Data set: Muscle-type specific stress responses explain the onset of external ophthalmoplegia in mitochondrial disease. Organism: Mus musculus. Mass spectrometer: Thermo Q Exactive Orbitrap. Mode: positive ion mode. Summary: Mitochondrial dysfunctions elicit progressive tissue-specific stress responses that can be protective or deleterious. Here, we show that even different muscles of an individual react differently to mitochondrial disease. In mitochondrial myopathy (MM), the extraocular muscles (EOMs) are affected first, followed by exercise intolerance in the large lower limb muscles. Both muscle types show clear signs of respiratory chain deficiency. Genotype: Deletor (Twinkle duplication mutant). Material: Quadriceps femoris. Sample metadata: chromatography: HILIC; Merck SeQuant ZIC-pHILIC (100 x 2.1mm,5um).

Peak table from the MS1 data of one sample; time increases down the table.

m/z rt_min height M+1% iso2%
234.963 9.58 2.3e6 - -
194.085 9.58 1.3e6 - -
272.919 9.58 1.1e6 - -
285.156 9.58 9.5e5 - -
574.012 9.58 7.7e5 - -
310.113 9.58 7.4e5 - -
356.156 9.58 6.2e5 - -
140.918 9.58 6.1e5 - -
334.920 9.58 5.4e5 - -
202.927 9.58 4.6e5 - -
148.097 9.58 3.7e5 - -
180.872 9.60 1.9e6 - -
205.118 9.60 1.5e6 - -
340.830 9.60 7.0e5 - -
187.108 9.60 5.4e5 - -
121.063 9.60 5.1e5 - -
397.888 9.60 4.0e5 - -
193.144 9.60 4.0e5 - -
372.875 9.60 3.7e5 - -
589.799 9.60 3.7e5 - -
333.890 9.61 2.9e6 - -
278.830 9.61 1.7e6 - -
235.932 9.61 1.2e6 - -
395.890 9.61 1.1e6 - -
295.934 9.61 1.1e6 - -
349.118 9.61 9.4e5 - -
335.887 9.61 8.6e5 - -
197.976 9.61 8.4e5 - -
160.902 9.61 8.4e5 - -
332.147 9.61 8.1e5 - -
495.847 9.61 7.4e5 - -
207.918 9.61 6.2e5 - -
453.220 9.61 4.8e5 - -
435.844 9.61 4.5e5 - -
251.944 9.61 3.9e5 - -
391.977 9.61 3.6e5 - -
452.947 9.61 3.3e5 - -
234.840 9.63 2.5e6 - -
401.214 9.63 1.9e6 - -
433.846 9.63 1.4e6 - -
438.788 9.63 1.4e6 - -
352.992 9.63 1.1e6 - -
56.050 9.63 6.2e5 - -
533.802 9.63 5.8e5 - -
440.786 9.63 4.6e5 - -
371.845 9.63 4.5e5 - -
540.743 9.63 4.3e5 - -
189.087 9.63 4.0e5 - -
471.802 9.63 2.5e5 - -
490.903 9.63 2.3e5 - -
191.103 9.65 1.5e6 - -
589.298 9.65 4.9e5 - -
695.758 9.65 2.6e5 - -
373.843 9.65 2.2e5 - -
84.045 9.65 2.0e5 - -
81.988 9.65 1.9e5 - -
138.920 9.67 2.1e6 - -
595.802 9.67 3.6e5 - -
676.656 9.67 3.3e5 - -
389.856 9.67 2.2e5 - -
338.832 9.69 2.2e6 - -
476.744 9.69 2.0e6 - -
224.128 9.69 1.9e6 - -
414.744 9.69 1.6e6 - -
370.754 9.69 1.3e6 - -
378.786 9.69 1.3e6 - -
538.745 9.69 8.6e5 - -
478.743 9.69 8.0e5 - -
638.701 9.69 7.8e5 - -
252.049 9.69 6.0e5 - -
416.742 9.69 6.0e5 - -
372.752 9.69 5.3e5 - -
640.699 9.69 4.8e5 - -
222.112 9.69 4.5e5 - -
129.066 9.69 4.4e5 - -
232.041 9.69 4.1e5 - -
452.700 9.69 2.9e5 - -
738.656 9.69 2.1e5 - -
288.007 9.69 2.1e5 - -
247.129 9.69 1.9e5 - -
516.698 9.69 1.7e5 - -
576.700 9.71 5.0e5 - -
298.814 9.71 2.3e5 - -
277.835 9.71 1.7e5 - -
238.876 9.73 4.7e5 - -
275.124 9.75 2.0e5 - -
172.116 9.75 1.9e5 - -
177.070 9.75 1.9e5 - -
104.071 9.77 2.4e6 - -
401.846 9.77 1.4e6 - -
230.922 9.77 1.3e6 - -
247.140 9.77 1.3e6 - -
341.844 9.77 1.2e6 - -
59.061 9.77 1.2e6 - -
439.803 9.77 1.2e6 - -
203.223 9.77 1.0e6 - -
334.022 9.77 6.6e5 - -
395.813 9.77 6.6e5 - -
501.803 9.77 6.0e5 - -
441.800 9.77 5.2e5 - -
362.084 9.77 5.0e5 - -
194.118 9.77 4.7e5 - -
276.123 9.77 2.3e5 - -
98.983 9.77 1.6e5 - -
240.874 9.77 1.5e5 - -
259.898 9.79 2.4e6 - -
459.037 9.79 1.9e6 - -
464.861 9.79 1.7e6 - -
283.880 9.79 1.6e6 - -
420.871 9.79 1.4e6 - -
553.169 9.79 1.4e6 - -
258.133 9.79 7.6e5 - -
301.890 9.79 7.5e5 - -
283.110 9.79 5.5e5 - -
285.878 9.79 5.2e5 - -
245.081 9.79 5.0e5 - -
86.096 9.79 4.3e5 - -
236.992 9.79 4.2e5 - -
461.035 9.79 4.1e5 - -
403.844 9.79 3.9e5 - -
466.859 9.79 3.9e5 - -
225.132 9.79 3.3e5 - -
155.154 9.79 3.0e5 - -
305.145 9.79 3.0e5 - -
163.133 9.79 2.9e5 - -
345.078 9.79 2.2e5 - -
322.063 9.79 2.1e5 - -
144.982 9.79 1.9e5 - -
303.888 9.79 1.8e5 - -
489.919 9.81 3.0e6 - -
366.902 9.81 2.9e6 - -
245.924 9.81 2.6e6 - -
284.107 9.81 1.8e6 - -
527.876 9.81 1.7e6 - -
421.081 9.81 1.5e6 - -
408.894 9.81 1.3e6 - -
491.916 9.81 1.1e6 - -
126.016 9.81 1.1e6 - -
262.103 9.81 7.4e5 - -
446.159 9.81 7.0e5 - -
529.873 9.81 6.9e5 - -
533.909 9.81 6.1e5 - -
616.931 9.81 5.3e5 - -
219.027 9.81 5.2e5 - -
404.100 9.81 2.6e5 - -
125.000 9.83 1.4e6 - -
614.933 9.83 1.1e6 - -
328.946 9.83 9.1e5 - -
64.526 9.83 7.6e5 - -
546.096 9.83 6.3e5 - -
739.948 9.83 4.4e5 - -
72.081 9.83 4.3e5 - -
185.960 9.83 3.6e5 - -
205.928 9.83 3.6e5 - -
128.076 9.83 3.4e5 - -
75.100 9.83 2.2e5 - -
259.108 9.85 1.6e6 - -
104.107 9.85 1.5e6 - -
701.992 9.85 1.0e6 - -
58.065 9.85 6.9e5 - -
620.967 9.85 5.6e5 - -
136.022 9.85 4.4e5 - -
98.984 9.85 4.3e5 - -
174.088 9.85 4.2e5 - -
164.978 9.85 4.0e5 - -
119.563 9.85 3.9e5 - -
58.065 9.85 3.1e5 - -
258.554 9.85 2.9e5 - -
59.073 9.85 2.8e5 - -
257.779 9.85 2.7e5 - -
180.087 9.85 2.3e5 - -
126.016 9.87 2.9e6 - -
288.993 9.87 2.9e6 - -
703.988 9.87 5.1e5 - -
251.185 9.87 4.4e5 - -
71.073 9.87 4.2e5 - -
148.004 9.87 3.9e5 - -
126.026 9.89 2.9e6 - -
100.076 9.89 4.5e5 - -
601.529 9.89 4.4e5 - -
218.109 9.89 3.3e5 - -
90.091 9.89 2.3e5 - -
126.028 9.91 1.8e6 - -
789.051 9.91 1.8e6 - -
125.985 9.91 1.4e6 - -
295.026 9.91 9.4e5 - -
126.031 9.91 8.9e5 - -
645.058 9.91 8.5e5 - -
726.543 9.91 7.5e5 - -
664.536 9.91 5.7e5 - -
59.890 9.91 5.1e5 - -
110.007 9.91 4.4e5 - -
59.890 9.91 3.0e5 - -
643.107 9.92 2.0e6 - -
751.094 9.92 1.8e6 - -
126.059 9.92 1.5e6 - -
389.180 9.92 9.9e5 - -
707.566 9.92 8.8e5 - -
395.074 9.92 8.0e5 - -
791.047 9.92 7.4e5 - -
